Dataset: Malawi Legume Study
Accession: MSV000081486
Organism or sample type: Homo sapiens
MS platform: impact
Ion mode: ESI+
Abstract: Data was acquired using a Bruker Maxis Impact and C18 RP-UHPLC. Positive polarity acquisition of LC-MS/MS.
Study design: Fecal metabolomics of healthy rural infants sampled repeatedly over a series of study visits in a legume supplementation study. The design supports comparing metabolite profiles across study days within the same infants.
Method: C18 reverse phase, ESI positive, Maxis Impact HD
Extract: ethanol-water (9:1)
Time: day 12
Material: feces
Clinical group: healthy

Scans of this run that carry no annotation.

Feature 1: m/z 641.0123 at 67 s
large [above 50% of base peak] at m/z 641.008, 602.026.
medium [10-50%] at m/z 266.926, 355.016, 543.426, 637.927, 498.263, 323.994, 603.815, 631.995, 123.983, 168.978, 561.991, 582.013, 300.945, 526.285, 416.813, 565.965.

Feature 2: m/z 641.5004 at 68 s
large [above 50% of base peak] at m/z 602.020, 582.007.
medium [10-50%] at m/z 603.020, 540.511, 637.975, 455.989, 385.017, 332.916, 430.997, 559.883, 251.955, 600.462, 550.884, 604.025, 338.964, 342.963, 601.868, 229.960.

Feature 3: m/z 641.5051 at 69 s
large [above 50% of base peak] at m/z 602.017, 641.506.
medium [10-50%] at m/z 582.004, 455.991, 228.974, 565.523, 631.009, 179.987, 585.808, 623.037, 376.063, 558.914, 285.940, 330.818, 438.424, 246.928, 336.962, 603.010.

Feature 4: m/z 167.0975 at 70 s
large [above 50% of base peak] at m/z 84.964.
medium [10-50%] at m/z 144.001, 162.011, 102.975.
small [below 10%] at m/z 149.092, 139.082, 125.992, 126.993, 149.077, 120.083, 86.037.

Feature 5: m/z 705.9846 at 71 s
large [above 50% of base peak] at m/z 644.010.
medium [10-50%] at m/z 705.984, 645.006, 643.960, 602.021, 340.985, 685.970, 582.030, 646.028, 697.984, 645.072, 84.915.
small [below 10%] at m/z 279.912, 383.251, 458.142, 396.943, 629.185, 518.767.

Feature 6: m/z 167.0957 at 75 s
large [above 50% of base peak] at m/z 84.965.
medium [10-50%] at m/z 125.990, 162.010, 144.000, 124.092.
small [below 10%] at m/z 102.971, 116.969, 148.993, 142.040, 126.997, 144.999, 143.957, 109.070, 149.090.

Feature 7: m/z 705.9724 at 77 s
large [above 50% of base peak] at m/z 644.010.
medium [10-50%] at m/z 645.018.
small [below 10%] at m/z 86.103, 573.950, 602.013, 677.991, 394.032, 646.004, 446.018, 351.962, 425.162, 603.013, 631.074, 374.065.

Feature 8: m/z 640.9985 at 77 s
large [above 50% of base peak] at m/z 641.006, 602.026.
medium [10-50%] at m/z 599.931, 435.990, 455.982, 637.967, 371.976, 314.367, 582.020, 562.015, 639.491, 464.420, 145.039, 258.935, 287.937, 618.117, 339.217, 433.986.

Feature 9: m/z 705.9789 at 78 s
large [above 50% of base peak] at m/z 644.015.
medium [10-50%] at m/z 705.986, 645.007, 602.017.
small [below 10%] at m/z 624.617, 646.017, 526.207, 455.991, 457.002, 661.979, 256.849, 114.973, 331.965, 600.265, 288.930, 192.069, 264.931, 290.904.

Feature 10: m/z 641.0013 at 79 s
large [above 50% of base peak] at m/z 641.004, 602.024.
medium [10-50%] at m/z 435.974, 582.023, 518.001, 622.020, 557.949, 276.973, 233.998, 603.030, 602.993, 272.948, 350.954, 306.808, 397.962, 192.954, 304.991, 337.212.

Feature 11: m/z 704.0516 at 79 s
large [above 50% of base peak] at m/z 644.005.
medium [10-50%] at m/z 645.024, 602.022, 622.030, 644.092.
small [below 10%] at m/z 186.085, 313.916, 269.934, 197.015, 84.965, 665.391, 191.023, 594.380, 604.027, 635.824, 394.904, 685.964, 680.004.

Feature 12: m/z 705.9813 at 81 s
large [above 50% of base peak] at m/z 644.014.
medium [10-50%] at m/z 705.987, 602.013, 645.008.
small [below 10%] at m/z 582.011, 622.038, 690.747, 356.930, 643.838, 245.907, 644.904, 687.972, 175.009, 497.990, 528.831, 589.897, 272.960, 393.896.

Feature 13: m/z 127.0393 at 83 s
large [above 50% of base peak] at m/z 84.966, 127.042.
medium [10-50%] at m/z 102.975.
small [below 10%] at m/z 107.054, 120.989.

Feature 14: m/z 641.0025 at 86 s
large [above 50% of base peak] at m/z 602.025, 641.002.
medium [10-50%] at m/z 617.972, 181.229, 458.008, 603.024, 378.962, 618.343, 377.752, 613.265, 298.983, 217.974, 232.928, 338.202, 635.349, 334.941, 471.465, 530.890.

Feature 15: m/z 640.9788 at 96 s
large [above 50% of base peak] at m/z 602.017.
medium [10-50%] at m/z 309.952, 373.912, 247.929, 622.029, 519.033, 603.097, 263.121, 518.671, 252.936, 370.884, 461.969, 227.019, 267.967, 377.972, 393.962, 429.293, 573.968.

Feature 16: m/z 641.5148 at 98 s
large [above 50% of base peak] at m/z 602.021.
medium [10-50%] at m/z 641.513, 622.047, 562.006, 582.027, 522.260, 622.544, 564.398, 267.741, 329.871, 195.049, 639.096, 559.929, 538.552, 242.044, 280.940, 437.855, 536.616.

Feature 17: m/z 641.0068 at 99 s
large [above 50% of base peak] at m/z 641.004.
medium [10-50%] at m/z 602.019, 515.887, 325.044.
small [below 10%] at m/z 622.031, 578.948, 294.920, 467.999, 469.176, 601.959, 577.236, 140.071, 234.998, 245.939, 481.180, 297.991, 465.890, 598.999.

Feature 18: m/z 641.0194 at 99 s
large [above 50% of base peak] at m/z 602.027.
medium [10-50%] at m/z 437.969, 582.005, 393.968, 603.020, 510.306, 257.057, 392.965, 578.976, 435.960, 542.015, 394.974, 546.479, 537.957, 538.004, 372.972, 533.341, 598.530.

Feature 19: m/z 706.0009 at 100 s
large [above 50% of base peak] at m/z 644.016.
medium [10-50%] at m/z 602.022, 645.017.
small [below 10%] at m/z 86.913, 622.020, 639.978, 275.998, 310.999, 545.616, 582.012, 282.288, 455.989, 333.944, 408.869, 670.375, 143.059, 462.967, 476.952.

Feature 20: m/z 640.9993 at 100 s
large [above 50% of base peak] at m/z 640.998.
medium [10-50%] at m/z 622.040, 602.026, 403.402, 309.951, 292.962.
small [below 10%] at m/z 619.986, 528.432, 273.822, 604.011, 245.943, 315.980, 421.865, 528.871, 420.883, 617.971, 417.474, 244.925.

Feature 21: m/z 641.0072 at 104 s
large [above 50% of base peak] at m/z 641.000.
medium [10-50%] at m/z 602.021, 582.024, 244.931, 603.020, 601.949, 195.850, 428.855, 322.374, 481.999, 282.984, 318.062, 590.917, 622.057, 307.993, 507.514, 188.921, 225.964.

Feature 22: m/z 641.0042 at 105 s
large [above 50% of base peak] at m/z 641.002, 602.030.
medium [10-50%] at m/z 601.976, 413.986, 603.044, 582.025, 455.993.
small [below 10%] at m/z 154.114, 552.103, 223.972, 224.965, 316.375, 350.956, 301.981, 309.076, 521.962, 612.924, 247.878.

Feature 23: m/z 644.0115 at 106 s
large [above 50% of base peak] at m/z 644.011.
medium [10-50%] at m/z 641.001.
small [below 10%] at m/z 641.511, 602.027, 642.011, 601.984, 640.942, 617.978, 492.083, 274.931, 495.828, 562.008, 640.887, 499.996, 600.029, 641.697, 607.454, 184.973.

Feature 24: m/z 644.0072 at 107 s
large [above 50% of base peak] at m/z 644.012.
medium [10-50%] at m/z 641.003.
small [below 10%] at m/z 602.024, 641.509, 642.030, 455.988, 518.022, 537.336, 517.998, 642.497, 420.932, 501.999, 640.898, 265.949, 331.951, 490.796, 641.988, 242.902.

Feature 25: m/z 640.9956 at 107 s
large [above 50% of base peak] at m/z 602.029.
medium [10-50%] at m/z 557.210, 637.963, 518.085, 552.557, 472.218, 601.318, 639.107, 424.859, 440.963, 418.806, 519.036, 522.002, 533.428, 581.951, 617.978, 307.958, 324.171.

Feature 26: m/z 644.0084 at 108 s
large [above 50% of base peak] at m/z 644.010.
medium [10-50%] at m/z 641.005.
small [below 10%] at m/z 602.030, 641.496, 603.035, 539.996, 351.957, 394.936, 586.171, 205.090, 286.934, 522.018, 274.075, 325.104, 291.008, 622.023, 311.985, 355.283.

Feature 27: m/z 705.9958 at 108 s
large [above 50% of base peak] at m/z 644.016.
medium [10-50%] at m/z 602.016, 645.013.
small [below 10%] at m/z 433.904, 275.032, 646.030, 405.034, 256.889, 397.486, 644.946, 185.948, 285.950, 428.979, 634.467, 349.949, 482.955, 522.799, 126.093.

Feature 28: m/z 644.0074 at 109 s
large [above 50% of base peak] at m/z 644.010.
medium [10-50%] at m/z 641.006.
small [below 10%] at m/z 602.024, 641.517, 642.007, 477.986, 518.007, 579.956, 603.026, 344.372, 622.028, 584.110, 331.960, 179.002, 191.026, 263.920, 431.985, 468.479.

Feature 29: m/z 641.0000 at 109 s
large [above 50% of base peak] at m/z 641.005.
medium [10-50%] at m/z 602.022, 562.006, 317.039, 597.965, 540.027, 583.000, 368.901, 495.967, 559.933, 619.980, 274.935, 285.961, 355.951, 547.465, 138.059, 281.006, 270.940.

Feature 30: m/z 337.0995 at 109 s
large [above 50% of base peak] at m/z 337.103.
medium [10-50%] at m/z 331.218.
small [below 10%] at m/z 85.104, 102.057, 319.282, 251.014, 278.078, 330.924, 205.104, 308.899, 192.948, 310.058.
